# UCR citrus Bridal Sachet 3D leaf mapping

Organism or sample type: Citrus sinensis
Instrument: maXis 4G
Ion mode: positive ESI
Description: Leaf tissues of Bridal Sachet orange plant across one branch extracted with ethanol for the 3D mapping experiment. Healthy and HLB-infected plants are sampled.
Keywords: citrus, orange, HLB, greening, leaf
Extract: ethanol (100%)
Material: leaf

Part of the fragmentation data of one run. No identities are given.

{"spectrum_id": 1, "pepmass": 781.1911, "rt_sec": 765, "mz": [781.190, 372.104, 373.086, 356.071, 371.098, 225.041, 299.060, 527.914, 437.213, 359.024], "y": [1000, 78, 48, 42, 35, 34, 28, 28, 25, 25]}

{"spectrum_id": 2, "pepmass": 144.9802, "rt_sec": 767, "mz": [121.965, 144.981, 131.960, 123.964], "y": [1000, 603, 151, 145]}

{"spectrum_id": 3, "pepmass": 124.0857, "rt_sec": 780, "mz": [124.087, 83.058], "y": [1000, 29]}

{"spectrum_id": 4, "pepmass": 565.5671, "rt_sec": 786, "mz": [310.314, 565.571, 282.279, 299.303, 311.319, 309.324, 281.297, 327.352, 283.281, 327.329], "y": [1000, 923, 888, 305, 152, 133, 120, 120, 114, 90]}

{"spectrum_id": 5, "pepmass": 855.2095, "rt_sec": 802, "mz": [855.209, 373.100, 371.095, 355.066, 372.099, 299.054, 356.063, 445.120, 374.093, 300.066], "y": [1000, 141, 137, 102, 87, 84, 78, 62, 59, 57]}

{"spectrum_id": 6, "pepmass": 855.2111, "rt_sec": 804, "mz": [855.210, 373.100, 371.108, 287.017, 852.266, 225.041, 285.013, 356.080, 286.006, 299.022], "y": [1000, 192, 167, 140, 119, 112, 112, 106, 103, 103]}

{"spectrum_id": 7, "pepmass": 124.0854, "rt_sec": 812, "mz": [124.086, 105.955, 107.057, 83.060], "y": [1000, 23, 16, 12]}

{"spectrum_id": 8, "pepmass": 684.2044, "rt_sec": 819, "mz": [684.204, 429.088, 359.028, 239.094, 299.060, 355.068, 149.042, 225.045, 301.058, 221.084], "y": [1000, 385, 367, 253, 213, 177, 174, 150, 141, 134]}

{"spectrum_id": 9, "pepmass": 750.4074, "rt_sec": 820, "mz": [709.384, 711.385, 710.387, 693.353, 712.381, 695.358, 175.113, 489.182, 633.438, 147.119], "y": [1000, 479, 341, 200, 181, 112, 86, 77, 67, 56]}

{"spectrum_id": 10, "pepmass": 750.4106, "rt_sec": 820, "mz": [709.382, 710.386, 711.382, 712.377, 693.352, 694.358, 695.345, 387.210, 713.389, 637.293], "y": [1000, 574, 475, 155, 103, 74, 74, 69, 56, 52]}

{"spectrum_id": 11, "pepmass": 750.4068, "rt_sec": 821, "mz": [709.380, 710.382, 711.382, 693.348, 695.357, 712.388, 331.139, 709.297, 696.347, 631.427], "y": [1000, 491, 474, 183, 120, 101, 76, 69, 53, 43]}

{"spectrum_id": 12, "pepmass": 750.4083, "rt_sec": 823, "mz": [709.382, 710.383, 711.377, 712.384, 693.346, 695.342, 471.148, 694.350, 750.403, 473.138], "y": [1000, 450, 364, 211, 144, 91, 57, 52, 49, 45]}

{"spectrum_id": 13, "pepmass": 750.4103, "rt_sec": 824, "mz": [709.380, 710.382, 711.381, 693.360, 712.380, 695.354, 331.146, 694.343, 333.067, 487.177], "y": [1000, 525, 402, 156, 107, 103, 90, 80, 65, 59]}

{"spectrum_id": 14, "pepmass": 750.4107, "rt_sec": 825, "mz": [709.383, 710.386, 711.383, 712.387, 693.352, 219.094, 694.349, 695.357, 471.147, 487.182], "y": [1000, 592, 502, 262, 201, 88, 80, 67, 59, 57]}

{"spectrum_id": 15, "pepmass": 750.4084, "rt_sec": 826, "mz": [709.380, 711.380, 710.382, 712.374, 694.354, 693.364, 447.156, 709.454, 219.091, 191.145], "y": [1000, 562, 333, 216, 142, 86, 69, 65, 64, 61]}

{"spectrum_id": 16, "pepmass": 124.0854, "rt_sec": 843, "mz": [124.085, 83.060], "y": [1000, 31]}

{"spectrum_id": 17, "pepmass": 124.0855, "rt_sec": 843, "mz": [124.085, 83.061], "y": [1000, 17]}

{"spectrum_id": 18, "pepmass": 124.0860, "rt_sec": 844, "mz": [124.085, 123.962, 124.036, 123.090], "y": [1000, 166, 118, 99]}

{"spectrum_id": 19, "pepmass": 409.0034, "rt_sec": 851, "mz": [237.981, 215.986, 173.963, 80.948, 184.079, 195.092, 193.993, 236.988, 407.183, 238.974], "y": [1000, 310, 188, 159, 125, 121, 117, 117, 117, 105]}

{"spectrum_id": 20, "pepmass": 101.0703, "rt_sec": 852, "mz": [101.070, 83.089], "y": [1000, 94]}

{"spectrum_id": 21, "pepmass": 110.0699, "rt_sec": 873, "mz": [110.071, 108.519], "y": [1000, 89]}

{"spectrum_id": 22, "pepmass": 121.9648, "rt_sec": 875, "mz": [121.965, 122.098, 122.069, 120.980], "y": [1000, 36, 13, 10]}

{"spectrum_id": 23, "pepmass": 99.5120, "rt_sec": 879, "mz": [97.009, 98.003, 83.997, 88.005, 76.934], "y": [1000, 365, 123, 79, 59]}

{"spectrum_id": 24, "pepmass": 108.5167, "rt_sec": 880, "mz": [98.012, 88.003, 98.949, 100.012], "y": [1000, 177, 103, 103]}

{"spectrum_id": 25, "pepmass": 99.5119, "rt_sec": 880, "mz": [97.010, 98.007, 88.004, 93.000, 89.002, 90.949, 74.939, 89.979], "y": [1000, 365, 363, 79, 72, 64, 57, 37]}

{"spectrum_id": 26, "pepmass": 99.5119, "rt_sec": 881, "mz": [97.009, 88.004, 98.007, 89.005, 92.947, 79.000], "y": [1000, 328, 241, 142, 113, 61]}

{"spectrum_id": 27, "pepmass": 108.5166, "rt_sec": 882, "mz": [87.004, 96.007, 98.014, 97.016, 99.947, 90.028, 86.006, 88.006], "y": [1000, 550, 321, 129, 116, 112, 108, 84]}

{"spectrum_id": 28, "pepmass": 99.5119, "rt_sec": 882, "mz": [97.009, 88.004, 87.003, 77.999, 78.999, 96.008, 98.002, 97.031, 82.014], "y": [1000, 343, 285, 244, 122, 106, 80, 74, 64]}

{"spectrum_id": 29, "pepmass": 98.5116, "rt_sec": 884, "mz": [96.009, 87.003, 88.022, 97.008, 90.946, 78.006, 86.007, 95.012, 87.078, 88.004], "y": [1000, 599, 129, 72, 64, 56, 53, 51, 41, 41]}

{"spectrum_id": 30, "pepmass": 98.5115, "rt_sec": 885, "mz": [87.004, 96.008, 97.011, 90.948, 95.011, 86.008, 77.999, 89.955, 96.072, 78.998], "y": [1000, 399, 142, 84, 79, 59, 58, 49, 49, 44]}

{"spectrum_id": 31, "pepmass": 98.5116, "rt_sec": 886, "mz": [87.005, 96.008, 97.009, 95.011, 90.947, 88.028, 89.956, 88.951], "y": [1000, 824, 142, 137, 63, 54, 50, 32]}

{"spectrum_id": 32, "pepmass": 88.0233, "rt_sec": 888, "mz": [86.007, 78.000, 85.007], "y": [1000, 451, 435]}

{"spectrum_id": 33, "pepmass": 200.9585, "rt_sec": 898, "mz": [159.967, 158.959, 118.944, 146.960, 128.948, 176.967, 177.951, 100.944, 115.977, 153.954], "y": [1000, 908, 613, 475, 452, 318, 281, 240, 230, 221]}

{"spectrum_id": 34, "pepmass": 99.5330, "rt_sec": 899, "mz": [87.005, 96.008, 97.010, 78.000, 86.007, 79.019, 90.948], "y": [1000, 365, 250, 144, 83, 59, 40]}

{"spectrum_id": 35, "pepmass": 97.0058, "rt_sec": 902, "mz": [87.005, 78.000, 88.005, 90.948, 89.003, 86.007, 87.076, 79.000, 90.002], "y": [1000, 140, 109, 77, 48, 42, 26, 24, 23]}
